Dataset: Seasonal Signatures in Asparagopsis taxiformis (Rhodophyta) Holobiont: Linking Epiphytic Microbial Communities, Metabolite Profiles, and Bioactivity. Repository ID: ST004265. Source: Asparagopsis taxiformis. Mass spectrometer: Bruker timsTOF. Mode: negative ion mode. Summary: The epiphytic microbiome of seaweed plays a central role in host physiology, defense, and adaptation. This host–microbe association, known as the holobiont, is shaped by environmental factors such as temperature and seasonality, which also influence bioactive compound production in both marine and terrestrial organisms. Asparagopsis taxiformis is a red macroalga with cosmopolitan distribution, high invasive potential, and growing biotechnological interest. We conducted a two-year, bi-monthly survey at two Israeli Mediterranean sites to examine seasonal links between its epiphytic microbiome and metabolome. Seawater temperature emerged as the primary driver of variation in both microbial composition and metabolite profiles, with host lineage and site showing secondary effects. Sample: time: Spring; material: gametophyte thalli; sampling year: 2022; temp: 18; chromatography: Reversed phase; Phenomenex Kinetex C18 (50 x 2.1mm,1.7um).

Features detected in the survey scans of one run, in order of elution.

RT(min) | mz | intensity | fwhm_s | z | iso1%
8.37 | 325.2746 | 2.2e3 | 12 | - | -
8.37 | 337.2384 | 1.8e3 | 7 | - | -
8.37 | 242.8299 | 1.4e3 | 19 | - | -
8.40 | 210.8873 | 6.2e3 | 8 | - | -
8.40 | 587.2977 | 3.0e3 | 13 | - | -
8.40 | 641.0214 | 2.1e3 | 19 | - | -
8.40 | 326.7518 | 1.8e3 | 13 | - | -
8.40 | 332.7279 | 1.7e3 | 13 | - | -
8.43 | 463.2273 | 6.0e3 | 6 | - | -
8.43 | 184.8636 | 4.9e3 | 18 | - | -
8.43 | 259.2434 | 4.1e3 | 6 | - | -
8.43 | 595.0192 | 3.7e3 | 8 | - | -
8.43 | 611.0114 | 3.1e3 | 8 | - | -
8.46 | 571.5123 | 3.4e3 | 8 | - | -
8.46 | 758.5286 | 2.4e3 | 8 | - | -
8.46 | 756.5315 | 2.2e3 | 11 | - | -
8.46 | 635.2813 | 2.1e3 | 9 | - | -
8.46 | 325.2146 | 2.1e3 | 6 | - | -
8.46 | 186.8610 | 1.5e3 | 7 | - | -
8.51 | 872.8502 | 3.7e3 | 13 | - | -
8.51 | 764.9200 | 2.8e3 | 7 | - | -
8.51 | 800.8971 | 2.8e3 | 13 | - | -
8.51 | 802.8951 | 2.2e3 | 13 | - | -
8.51 | 288.7787 | 2.1e3 | 79 | - | -
8.51 | 334.7256 | 1.4e3 | 14 | - | -
8.53 | 798.4840 | 6.5e3 | 7 | - | -
8.53 | 804.4774 | 5.8e3 | 7 | - | -
8.53 | 525.3433 | 3.3e3 | 32 | - | -
8.53 | 357.2072 | 2.1e3 | 30 | - | -
8.53 | 459.2021 | 1.3e3 | 11 | - | -
8.55 | 232.8466 | 5.5e3 | 6 | - | -
8.55 | 228.8506 | 4.7e3 | 6 | - | -
8.55 | 331.0564 | 3.5e3 | 6 | - | -
8.55 | 189.0769 | 3.4e3 | 7 | - | -
8.58 | 908.8291 | 3.4e3 | 13 | - | -
8.60 | 571.3490 | 3.3e3 | 7 | - | -
8.60 | 691.2865 | 2.4e3 | 61 | - | -
8.60 | 469.2339 | 1.6e3 | 14 | - | -
8.60 | 419.1502 | 1.0e3 | 13 | - | -
8.63 | 641.0389 | 5.6e3 | 7 | - | -
8.63 | 508.7245 | 3.1e3 | 16 | - | -
8.63 | 605.0628 | 3.0e3 | 16 | - | -
8.63 | 676.8002 | 2.6e3 | 7 | - | -
8.63 | 634.8288 | 2.5e3 | 10 | - | -
8.63 | 643.0380 | 2.5e3 | 14 | - | -
8.63 | 674.8013 | 2.5e3 | 8 | - | -
8.63 | 642.8207 | 2.0e3 | 8 | - | -
8.63 | 506.7266 | 1.9e3 | 6 | - | -
8.63 | 556.9003 | 1.7e3 | 6 | - | -
8.65 | 373.0668 | 6.7e3 | 8 | - | -
8.65 | 329.2491 | 5.3e3 | 7 | - | -
8.65 | 465.2242 | 3.0e3 | 57 | - | -
8.65 | 505.2443 | 1.7e3 | 28 | - | -
8.65 | 672.8019 | 1.6e3 | 7 | - | -
8.65 | 491.2284 | 1.4e3 | 13 | - | -
8.65 | 481.1998 | 1.2e3 | 19 | - | -
8.68 | 332.9132 | 4.5e3 | 8 | - | -
8.68 | 416.8354 | 4.2e3 | 10 | - | -
8.68 | 443.2085 | 3.5e3 | 23 | - | -
8.68 | 336.9097 | 3.5e3 | 8 | - | -
8.68 | 599.2984 | 1.6e3 | 8 | - | -
8.68 | 327.1793 | 1.2e3 | 12 | - | -
8.70 | 219.1393 | 5.5e3 | 10 | - | -
8.70 | 207.0665 | 4.6e3 | 8 | - | -
8.70 | 415.2131 | 3.7e3 | 6 | - | -
8.70 | 315.1968 | 2.6e3 | 21 | - | -
8.70 | 225.0080 | 2.3e3 | 7 | - | -
8.70 | 476.2760 | 1.9e3 | 38 | - | -
8.70 | 116.9725 | 1.8e3 | 40 | - | -
8.70 | 489.2687 | 1.7e3 | 48 | - | -
8.70 | 136.8777 | 1.6e3 | 26 | - | -
8.72 | 410.8240 | 6.5e3 | 5 | - | -
8.72 | 284.7421 | 5.1e3 | 10 | - | -
8.72 | 633.0134 | 3.5e3 | 16 | - | -
8.72 | 597.0369 | 2.9e3 | 16 | - | -
8.75 | 690.2833 | 7.0e3 | 64 | - | -
8.75 | 288.7380 | 4.8e3 | 10 | - | -
8.75 | 365.2186 | 2.6e3 | 23 | - | -
8.75 | 339.2908 | 1.6e3 | 8 | - | -
8.78 | 866.8408 | 4.3e3 | 16 | - | -
8.78 | 429.2468 | 3.4e3 | 49 | - | -
8.78 | 522.3840 | 2.0e3 | 15 | - | -
8.81 | 319.2287 | 3.9e3 | 12 | - | -
8.81 | 341.2700 | 3.7e3 | 7 | - | -
8.81 | 902.8159 | 3.4e3 | 10 | - | -
8.81 | 503.2281 | 2.2e3 | 33 | - | -
8.81 | 154.9476 | 1.9e3 | 36 | - | -
8.84 | 350.3069 | 6.4e3 | 14 | - | -
8.84 | 550.8081 | 6.0e3 | 7 | - | -
8.84 | 534.3027 | 5.7e3 | 5 | - | -
8.84 | 672.2933 | 2.4e3 | 26 | - | -
8.84 | 368.3173 | 2.4e3 | 7 | - | -
8.84 | 414.3229 | 2.3e3 | 7 | - | -
8.84 | 404.2930 | 1.3e3 | 9 | - | -
8.87 | 558.7994 | 5.6e3 | 7 | - | -
8.87 | 467.2315 | 4.5e3 | 90 | - | -
8.87 | 681.3214 | 1.7e3 | 21 | - | -
8.87 | 332.7284 | 1.7e3 | 60 | - | -
8.90 | 429.3387 | 5.3e3 | 9 | - | -
8.90 | 395.3891 | 3.8e3 | 7 | - | -
